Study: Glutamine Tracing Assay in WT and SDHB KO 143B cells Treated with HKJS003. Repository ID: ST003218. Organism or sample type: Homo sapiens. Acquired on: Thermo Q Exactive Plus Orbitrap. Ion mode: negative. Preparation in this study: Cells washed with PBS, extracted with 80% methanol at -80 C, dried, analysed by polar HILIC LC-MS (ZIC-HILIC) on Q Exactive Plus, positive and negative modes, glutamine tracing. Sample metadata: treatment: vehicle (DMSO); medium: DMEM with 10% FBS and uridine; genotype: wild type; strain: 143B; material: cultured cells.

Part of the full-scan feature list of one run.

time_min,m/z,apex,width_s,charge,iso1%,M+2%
3.40,137.082,6.6e4,12,-,-,-
3.40,199.081,6.5e4,9,-,-,-
3.40,182.056,6.1e4,10,-,-,-
3.42,129.018,5.7e4,6,-,-,-
3.49,100.998,4.2e5,6,-,-,-
3.49,117.019,4.0e5,6,-,-,-
3.49,115.014,2.5e5,22,-,-,-
3.49,255.100,1.8e5,4,-,-,-
3.49,118.004,1.7e5,6,-,-,-
3.49,232.084,1.6e5,3,-,-,-
3.49,144.019,1.5e5,16,-,-,-
3.49,170.046,1.5e5,22,-,-,-
3.49,269.116,1.2e5,3,-,-,-
3.49,172.051,1.2e5,22,-,-,-
3.49,85.003,1.2e5,16,-,-,-
3.49,218.068,1.2e5,22,-,-,-
3.49,189.041,1.1e5,22,-,-,-
3.49,207.088,1.1e5,22,-,-,-
3.49,190.061,1.0e5,22,-,-,-
3.49,227.068,9.8e4,3,-,-,-
3.49,192.077,9.4e4,9,-,-,-
3.49,220.084,9.2e4,4,-,-,-
3.49,234.100,8.8e4,4,-,-,-
3.49,242.068,7.1e4,3,-,-,-
3.49,238.085,7.0e4,6,-,-,-
3.49,192.088,6.8e4,6,-,-,-
3.49,130.058,6.7e4,9,-,-,-
3.49,197.057,6.5e4,10,-,-,-
3.49,112.014,6.3e4,17,-,-,-
3.49,231.089,6.2e4,4,-,-,-
3.49,229.073,6.1e4,4,-,-,-
3.49,285.111,6.1e4,4,-,-,-
3.49,139.975,6.0e4,7,-,-,-
3.49,238.073,6.0e4,6,-,-,-
3.49,265.121,5.9e4,10,-,-,-
3.49,129.030,5.8e4,6,-,-,-
3.49,256.095,5.6e4,4,-,-,-
3.49,260.115,5.6e4,4,-,-,-
3.52,99.008,8.9e4,33,-,-,-
3.52,151.070,8.5e4,22,-,-,-
3.52,455.115,8.4e4,51,-,-,-
3.52,215.068,7.7e4,6,-,-,-
3.54,110.939,6.3e4,29,-,-,-
3.54,454.112,3.6e5,42,-,-,-
3.56,226.552,1.2e5,25,-,-,-
3.56,127.039,7.5e4,42,-,-,-
3.56,186.157,6.1e4,13,-,-,-
3.56,134.054,6.0e4,12,-,-,-
3.56,99.925,5.8e4,13,-,-,-
3.59,131.060,8.7e4,10,-,-,-
3.59,97.028,6.4e4,10,-,-,-
3.59,188.082,6.3e4,12,-,-,-
3.61,376.134,7.9e4,39,1,20,-
3.61,110.975,6.4e4,17,-,-,-
3.64,170.996,8.5e4,35,-,-,-
3.66,139.075,9.3e4,22,-,-,-
3.71,117.019,2.2e5,6,-,-,-
3.71,76.987,2.1e5,13,-,-,-
3.71,118.004,1.3e5,22,-,-,-
3.71,93.045,1.3e5,33,-,-,-
3.71,116.079,9.3e4,17,-,-,-
3.71,92.013,8.8e4,10,-,-,-
3.71,124.039,7.9e4,16,-,-,-
3.71,154.025,6.1e4,6,-,-,-
3.71,101.034,5.9e4,7,-,-,-
3.73,211.134,6.3e4,51,-,-,-
3.73,206.046,6.1e4,12,-,-,-
3.76,103.998,7.7e4,56,-,-,-
3.76,164.115,6.4e4,26,-,-,-
3.76,139.975,6.4e4,10,-,-,-
3.76,153.066,6.3e4,13,-,-,-
3.78,117.019,1.8e5,6,-,-,-
3.78,169.123,8.1e4,26,-,-,-
3.78,140.034,7.1e4,36,-,-,-
3.78,121.003,6.7e4,9,-,-,-
3.78,111.008,6.0e4,35,-,-,-
3.81,215.093,1.0e5,14,-,-,-
3.81,189.041,9.6e4,17,-,-,-
3.81,126.055,7.9e4,71,-,-,-
3.81,119.048,7.6e4,10,-,-,-
3.81,124.059,7.3e4,13,-,-,-
3.81,215.057,7.1e4,13,-,-,-
3.81,195.067,7.1e4,6,-,-,-
3.81,131.060,6.5e4,6,-,-,-
3.81,170.072,6.1e4,9,-,-,-
3.81,290.116,5.8e4,6,-,-,-
3.81,167.045,5.6e4,13,-,-,-
3.83,187.081,1.2e5,14,-,-,-
3.83,190.062,1.1e5,20,-,-,-
3.83,212.057,9.4e4,14,-,-,-
3.83,219.088,8.6e4,10,-,-,-
3.83,197.057,8.5e4,14,-,-,-
3.83,146.046,8.5e4,10,-,-,-
3.83,180.041,8.2e4,22,-,-,-
3.83,280.096,7.9e4,7,-,-,-
3.83,182.056,7.6e4,6,-,-,-
3.83,168.041,7.5e4,26,-,-,-
3.83,220.084,7.4e4,4,-,-,-
3.83,138.055,7.4e4,26,-,-,-
3.83,234.100,7.0e4,7,-,-,-
3.83,215.068,6.6e4,17,-,-,-
3.83,188.082,6.4e4,10,-,-,-
3.83,214.109,6.4e4,13,-,-,-
3.83,190.081,6.3e4,7,-,-,-
3.83,149.071,6.2e4,14,-,-,-
3.83,192.077,5.9e4,9,-,-,-
3.85,191.082,1.8e5,22,-,-,-
3.85,97.028,6.3e4,13,-,-,-
3.88,150.055,2.6e5,14,-,-,-
3.88,129.018,6.8e4,12,-,-,-
3.90,149.082,7.3e4,22,-,-,-
3.90,125.071,7.3e4,26,-,-,-
3.90,139.975,7.1e4,7,-,-,-
3.90,228.932,6.9e4,56,-,-,-
3.90,165.066,6.5e4,12,-,-,-
3.90,93.027,6.2e4,17,-,-,-
3.90,112.014,5.8e4,9,-,-,-
3.90,148.070,5.6e4,9,-,-,-
3.93,169.069,1.1e5,13,-,-,-
3.95,166.050,1.2e5,17,-,-,-
3.97,153.066,6.4e4,13,-,-,-
3.97,164.065,5.6e4,9,-,-,-
4.00,187.073,1.2e5,14,-,-,-
4.00,160.087,6.4e4,6,-,-,-
4.00,181.051,6.3e4,7,-,-,-
4.02,172.051,1.1e5,55,-,-,-
4.02,145.086,9.3e4,55,-,-,-
4.02,110.939,7.8e4,26,-,-,-
4.02,139.975,6.7e4,6,-,-,-
4.05,252.088,1.7e5,20,-,-,-
4.05,180.989,8.5e4,136,-,-,-
4.05,116.079,7.8e4,41,-,-,-
4.07,146.965,3.2e5,112,-,-,-
4.07,200.173,7.4e4,48,-,-,-
4.07,143.915,7.4e4,14,-,-,-
4.07,206.163,7.3e4,30,-,-,-
4.07,122.966,7.0e4,9,-,-,-
4.10,192.033,9.3e4,12,-,-,-
4.12,97.028,8.2e4,23,-,-,-
4.12,151.012,7.3e4,9,-,-,-
4.14,207.012,9.3e4,55,-,-,-
4.15,289.102,7.2e4,22,-,-,-
4.17,106.044,1.3e5,15,-,-,-
4.17,182.963,1.2e5,196,-,-,-
4.17,106.048,1.1e5,29,-,-,-
4.17,183.138,7.6e4,30,-,-,-
4.17,163.070,7.5e4,7,-,-,-
4.17,178.073,7.3e4,10,-,-,-
4.17,194.057,7.2e4,13,-,-,-
4.17,139.062,6.8e4,19,-,-,-
4.17,199.081,6.1e4,7,-,-,-
4.19,107.037,2.5e5,13,-,-,-
4.19,119.035,1.1e5,15,-,-,-
4.19,164.065,8.2e4,12,-,-,-
4.19,215.068,7.7e4,17,-,-,-
4.19,192.077,7.7e4,20,-,-,-
4.19,180.041,7.6e4,19,-,-,-
4.19,120.032,7.0e4,10,-,-,-
4.19,99.055,6.9e4,6,-,-,-
4.19,131.060,6.2e4,9,-,-,-
4.19,71.013,6.1e4,9,-,-,-
4.19,149.071,6.0e4,7,-,-,-
4.19,102.018,5.9e4,10,-,-,-
4.19,129.018,5.6e4,15,-,-,-
4.19,110.071,5.6e4,6,-,-,-
4.22,170.996,7.4e4,26,-,-,-
4.24,117.019,2.4e5,4,-,-,-
4.24,162.959,1.3e5,72,-,-,-
4.24,155.070,9.4e4,58,-,-,-
4.24,92.013,9.0e4,10,-,-,-
4.24,124.059,7.4e4,13,-,-,-
4.24,170.072,6.9e4,6,-,-,-
4.24,101.034,6.6e4,16,-,-,-
4.24,189.089,6.4e4,12,-,-,-
4.24,188.082,6.3e4,13,-,-,-
4.27,99.044,9.2e4,49,-,-,-
4.27,206.046,7.8e4,30,-,-,-
4.27,111.008,6.2e4,13,-,-,-
4.27,132.029,6.1e4,9,-,-,-
4.29,151.039,7.1e4,30,-,-,-
4.29,156.066,5.9e4,6,-,-,-
4.31,167.045,6.1e4,12,-,-,-
4.34,212.057,1.0e5,25,-,-,-
4.34,129.030,7.8e4,19,-,-,-
4.34,186.157,6.8e4,7,-,-,-
4.34,240.871,5.7e4,16,-,-,-
4.34,277.018,1.6e5,9,1,10,-
4.36,111.044,8.4e4,90,-,-,-
4.36,132.011,7.9e4,10,-,-,-
4.39,117.020,3.2e5,10,-,-,-
4.39,149.082,1.4e5,13,-,-,-
4.39,151.070,1.3e5,10,-,-,-
4.39,178.073,1.0e5,7,-,-,-
4.39,71.013,1.0e5,20,-,-,-
4.39,168.077,9.9e4,10,-,-,-
4.39,137.054,8.6e4,13,-,-,-
4.39,182.056,7.9e4,7,-,-,-
4.39,201.041,7.2e4,10,-,-,-
4.39,140.034,7.0e4,13,-,-,-
4.39,221.068,5.6e4,10,-,-,-
4.41,106.036,1.2e5,17,-,-,-
4.41,93.045,9.2e4,23,-,-,-
4.41,213.149,7.0e4,13,-,-,-
4.41,110.939,6.5e4,17,-,-,-
4.43,110.975,1.7e5,19,-,-,-
4.43,133.065,8.1e4,17,-,-,-
4.46,117.020,3.5e5,6,-,-,-
4.46,100.998,3.2e5,6,-,-,-
4.46,174.078,2.7e5,25,-,-,-
4.46,176.057,1.6e5,26,-,-,-
4.46,109.003,1.4e5,26,-,-,-
4.46,207.088,1.3e5,14,-,-,-
4.46,106.043,1.2e5,12,-,-,-
4.46,80.010,1.1e5,169,-,-,-
4.46,131.043,1.1e5,26,-,-,-
4.46,215.093,1.1e5,23,-,-,-
4.46,218.068,1.1e5,46,-,-,-
4.46,135.038,1.1e5,14,-,-,-
4.46,85.003,1.0e5,26,-,-,-
4.46,217.084,9.9e4,10,-,-,-
4.46,168.041,9.7e4,23,-,-,-
4.46,124.039,9.4e4,48,-,-,-
4.46,187.081,9.3e4,26,-,-,-
4.46,221.104,8.5e4,20,-,-,-
4.46,254.080,8.2e4,6,-,-,-
4.46,214.109,8.1e4,14,-,-,-
4.46,199.098,7.2e4,13,-,-,-
4.46,180.989,7.2e4,17,-,-,-
4.46,120.032,7.0e4,7,-,-,-
4.46,127.039,5.9e4,12,-,-,-
4.48,106.044,1.5e5,12,-,-,-
4.48,72.992,1.4e5,33,-,-,-
4.48,141.066,1.2e5,88,-,-,-
4.48,219.101,1.1e5,19,-,-,-
4.48,121.059,1.1e5,29,-,-,-
4.48,144.029,9.6e4,19,-,-,-
4.48,137.966,6.2e4,9,-,-,-
4.48,321.081,6.2e4,22,-,-,-
4.48,111.008,5.7e4,7,-,-,-
4.48,140.071,5.7e4,16,-,-,-
4.51,530.280,1.0e5,22,-,-,-
4.51,400.055,7.9e4,19,-,-,-
4.51,445.200,6.7e4,16,-,-,-
4.51,481.179,6.2e4,17,-,-,-
4.51,256.059,6.0e4,20,-,-,-
4.53,146.081,3.1e5,20,-,-,-
4.53,303.081,2.2e5,20,-,-,-
4.53,228.127,1.0e5,24,-,-,-
4.53,544.296,8.9e4,20,1,33,-
4.55,322.077,2.5e5,23,1,9,-
4.55,220.107,2.3e5,19,1,7,-
4.55,459.197,1.9e5,16,1,23,-
4.55,318.029,1.5e5,22,-,-,-
4.55,156.066,6.9e4,10,-,-,-
4.55,135.011,6.8e4,26,-,-,-
4.58,262.067,1.7e5,22,-,-,-
4.58,168.066,1.2e5,17,-,-,-
4.58,207.012,8.1e4,9,-,-,-
4.58,87.019,7.0e4,12,-,-,-
4.58,151.039,7.0e4,16,-,-,-
4.58,392.069,5.9e4,22,-,-,-
4.60,190.036,1.0e5,23,-,-,-
4.60,145.086,7.2e4,10,-,-,-
4.63,82.953,2.3e5,14,-,-,-
4.63,169.086,9.4e4,151,-,-,-
4.63,84.950,9.3e4,16,-,-,-
4.63,229.135,8.7e4,27,-,-,-
4.63,141.055,6.7e4,14,-,-,-
4.65,139.062,9.0e4,10,-,-,-
4.65,213.149,8.5e4,13,-,-,-
4.65,219.007,6.8e4,10,-,-,-
4.65,280.983,6.6e4,7,-,-,-
4.67,173.118,8.6e4,84,-,-,-
4.67,169.123,8.0e4,45,-,-,-
4.70,117.020,3.9e5,7,-,-,-
4.70,89.013,3.5e5,23,-,-,-
4.70,229.084,2.3e5,7,-,-,-
4.70,227.105,2.1e5,7,-,-,-
4.70,137.046,1.8e5,9,-,-,-
4.70,118.004,1.8e5,7,-,-,-
4.70,123.030,1.7e5,19,-,-,-
4.70,172.070,1.7e5,39,-,-,-
4.70,215.093,1.7e5,36,-,-,-
4.70,172.051,1.6e5,20,-,-,-
4.70,212.058,1.6e5,10,-,-,-
4.70,144.019,1.5e5,19,-,-,-
4.70,217.073,1.5e5,9,-,-,-
4.70,94.040,1.5e5,9,-,-,-
4.70,187.081,1.4e5,20,-,-,-
4.70,207.088,1.3e5,11,-,-,-
4.70,174.041,1.2e5,9,-,-,-
4.70,108.032,1.2e5,19,-,-,-
4.70,199.098,1.2e5,17,-,-,-
4.70,197.058,1.2e5,4,-,-,-
4.70,160.070,1.2e5,12,-,-,-
4.70,124.014,1.1e5,19,-,-,-
4.70,139.014,1.1e5,68,-,-,-
4.70,170.072,9.9e4,12,-,-,-
4.70,196.072,9.7e4,17,-,-,-
4.70,192.077,9.7e4,20,-,-,-
4.70,206.068,9.5e4,6,-,-,-
4.70,199.081,9.5e4,10,-,-,-
4.70,176.093,9.4e4,6,-,-,-
4.70,195.067,9.2e4,6,-,-,-
4.70,123.066,9.1e4,13,-,-,-
4.70,214.110,9.1e4,9,-,-,-
4.70,188.082,8.9e4,12,-,-,-
4.70,257.079,8.8e4,4,-,-,-
4.70,152.082,8.6e4,16,-,-,-
4.70,151.070,8.6e4,12,-,-,-
4.70,238.074,8.3e4,7,-,-,-
4.70,134.054,8.2e4,10,-,-,-
4.70,254.116,7.9e4,4,-,-,-
4.70,189.089,7.8e4,6,-,-,-
4.70,215.105,7.5e4,10,-,-,-
4.70,145.059,7.4e4,7,-,-,-
4.70,168.077,7.4e4,22,-,-,-
4.70,228.052,7.3e4,4,-,-,-
4.70,215.057,7.0e4,10,-,-,-
4.70,179.093,6.8e4,9,-,-,-
4.70,285.111,6.6e4,9,-,-,-
4.70,163.050,6.6e4,12,-,-,-
4.70,169.061,6.3e4,17,-,-,-
4.72,130.050,3.5e5,20,-,-,-
4.72,166.017,2.5e5,20,-,-,-
4.72,84.019,1.6e5,23,-,-,-
4.72,164.057,1.4e5,9,-,-,-
4.72,125.071,8.2e4,39,-,-,-
4.72,93.028,7.2e4,13,-,-,-
4.77,150.001,7.1e4,6,-,-,-
4.77,235.073,1.5e5,19,-,-,-
4.79,106.043,1.1e5,6,-,-,-
4.79,174.055,7.5e4,6,-,-,-
4.79,107.060,7.2e4,14,-,-,-
4.79,124.059,7.1e4,10,-,-,-
4.79,145.086,6.4e4,9,-,-,-
4.79,127.039,6.0e4,6,-,-,-
4.80,462.174,2.8e5,11,1,22,-
4.82,191.075,1.0e5,14,-,-,-
4.82,281.019,6.0e4,16,-,-,-
4.82,103.029,5.5e4,6,-,-,-
4.84,146.045,2.2e5,17,-,-,-
4.84,73.016,1.3e5,23,-,-,-
4.84,113.023,1.1e5,133,-,-,-
4.84,152.034,9.7e4,19,-,-,-
4.84,180.989,7.2e4,9,-,-,-
4.84,111.044,6.9e4,6,-,-,-
4.87,307.062,3.4e5,16,1,21,-
4.87,170.996,1.7e5,47,-,-,-
4.87,434.142,1.2e5,10,1,19,-
4.87,106.048,1.2e5,10,-,-,-
4.87,570.258,1.1e5,16,-,-,-
4.87,215.068,9.6e4,7,-,-,-
4.87,224.057,7.2e4,7,-,-,-
4.87,269.080,6.3e4,4,-,-,-
4.87,583.270,2.1e5,16,-,-,-
4.87,430.124,1.1e5,11,-,-,-
4.89,117.020,3.7e5,7,-,-,-
4.89,200.057,3.7e5,26,-,-,-
4.89,132.039,2.2e5,7,-,-,-
4.89,180.066,2.0e5,10,-,-,-
4.89,487.132,1.8e5,11,-,-,-
4.89,289.068,1.5e5,13,-,-,-
4.89,541.223,1.5e5,14,1,34,-
4.89,351.133,1.5e5,17,-,-,-
4.89,119.035,1.4e5,26,-,-,-
4.89,106.043,1.3e5,6,-,-,-
4.89,204.064,1.3e5,20,-,-,-
4.89,220.084,1.2e5,12,-,-,-
4.89,195.067,1.2e5,10,-,-,-
4.89,109.003,1.2e5,17,-,-,-
4.89,131.060,1.1e5,16,-,-,-
4.89,197.057,1.1e5,7,-,-,-
4.89,92.013,1.0e5,9,-,-,-
4.89,165.068,1.0e5,9,-,-,-
4.89,231.089,9.9e4,7,-,-,-
4.89,168.041,9.8e4,9,-,-,-
4.89,189.089,9.8e4,13,-,-,-
4.89,153.066,9.6e4,24,-,-,-
4.89,216.052,9.4e4,17,-,-,-
4.89,137.054,9.2e4,13,-,-,-
4.89,148.070,8.9e4,13,-,-,-
4.89,135.011,8.8e4,21,-,-,-
4.89,273.111,8.7e4,7,-,-,-
4.89,208.062,8.3e4,10,-,-,-
4.89,242.069,8.1e4,4,-,-,-
4.89,163.050,8.0e4,7,-,-,-
4.89,217.109,6.9e4,10,-,-,-
4.89,226.093,6.7e4,4,-,-,-
4.89,221.104,6.3e4,7,-,-,-
4.89,244.059,5.8e4,14,-,-,-
4.89,229.109,5.7e4,4,-,-,-
4.89,569.255,3.4e5,16,-,-,-
4.89,452.106,6.2e4,14,1,23,-
4.91,110.024,4.1e5,34,-,-,-
4.91,115.014,2.6e5,14,-,-,-
4.91,76.987,2.0e5,10,-,-,-
4.91,97.003,1.6e5,13,-,-,-
4.91,117.045,1.5e5,29,-,-,-
4.91,187.073,1.5e5,17,-,-,-
